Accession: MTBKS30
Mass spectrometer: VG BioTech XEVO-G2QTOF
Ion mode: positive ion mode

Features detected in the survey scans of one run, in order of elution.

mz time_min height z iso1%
132.531 12.78 6.4e2 - -
268.947 12.78 6.2e2 - -
142.085 12.78 5.9e2 - -
365.155 12.78 5.0e2 - -
335.110 12.78 4.3e2 - -
341.899 12.78 4.0e2 - -
88.075 12.78 3.6e2 - -
183.970 12.78 3.5e2 - -
113.103 12.78 5.0e2 - -
145.050 12.78 4.4e2 - -
138.055 12.78 3.9e2 - -
335.077 12.78 3.7e2 - -
201.020 12.78 3.1e2 - -
203.563 12.78 7.8e2 - -
343.924 12.78 6.5e2 - -
449.103 12.78 6.0e2 - -
200.026 12.78 4.3e2 - -
85.029 12.78 3.9e2 - -
236.989 12.78 3.8e2 - -
221.993 12.78 3.5e2 - -
127.038 12.78 6.4e2 - -
399.044 12.78 4.7e2 - -
449.111 12.78 4.6e2 - -
275.995 12.78 3.6e2 - -
355.097 12.78 3.4e2 - -
447.048 12.78 6.1e2 - -
225.198 12.78 5.0e2 - -
143.050 12.78 4.3e2 - -
304.892 12.78 4.3e2 - -
648.212 12.78 3.8e2 - -
353.079 12.78 3.4e2 - -
137.964 12.79 7.3e2 - -
183.962 12.79 4.5e2 - -
176.969 12.79 3.5e2 - -
278.021 12.79 3.2e2 - -
220.538 12.79 8.0e2 - -
282.996 12.79 5.9e2 - -
160.025 12.79 5.7e2 - -
272.003 12.79 3.5e2 - -
302.897 12.79 8.3e2 - -
110.008 12.79 8.3e2 - -
257.940 12.79 4.7e2 - -
89.007 12.79 3.4e2 - -
114.016 12.79 7.5e2 - -
125.973 12.79 5.0e2 - -
144.992 12.79 4.4e2 - -
73.531 12.79 3.4e2 - -
332.917 12.79 3.3e2 - -
203.567 12.79 3.2e2 - -
226.011 12.79 4.0e2 - -
160.093 12.79 4.0e2 - -
153.028 12.79 3.5e2 - -
99.512 12.80 8.5e2 - -
343.920 12.80 5.4e2 - -
94.546 12.80 5.2e2 - -
99.965 12.80 3.5e2 - -
141.958 12.80 8.0e2 - -
132.531 12.80 7.8e2 - -
153.960 12.80 5.8e2 - -
109.521 12.80 5.6e2 - -
256.917 12.80 5.4e2 - -
231.976 12.80 5.4e2 - -
99.969 12.80 4.9e2 - -
92.004 12.80 4.5e2 - -
334.911 12.80 3.7e2 - -
91.007 12.80 7.6e2 - -
289.981 12.80 7.1e2 - -
92.503 12.80 6.4e2 - -
167.011 12.80 5.3e2 - -
160.984 12.80 3.3e2 - -
89.506 12.80 6.4e2 - -
144.987 12.80 5.9e2 - -
180.005 12.80 4.6e2 - -
153.994 12.80 3.6e2 - -
138.980 12.80 3.6e2 - -
113.517 12.80 4.8e2 - -
176.952 12.80 4.8e2 - -
98.960 12.80 3.9e2 - -
154.966 12.80 7.1e2 - -
143.982 12.80 6.2e2 - -
167.014 12.81 5.5e2 - -
130.008 12.81 4.5e2 - -
154.989 12.81 3.7e2 - -
125.986 12.81 3.6e2 - -
174.956 12.81 7.1e2 - -
117.958 12.81 5.3e2 - -
313.912 12.81 3.4e2 - -
158.958 12.81 6.5e2 - -
258.913 12.81 3.5e2 - -
284.908 12.81 4.7e2 - -
203.973 12.81 4.0e2 - -
354.931 12.81 3.3e2 - -
102.033 12.81 5.1e2 - -
153.957 12.82 3.9e2 - -
236.954 12.82 3.6e2 - -
256.917 12.82 7.7e2 - -
201.972 12.82 4.6e2 - -
181.991 12.82 3.7e2 - -
117.960 12.82 3.8e2 - -
284.919 12.83 3.2e2 - -
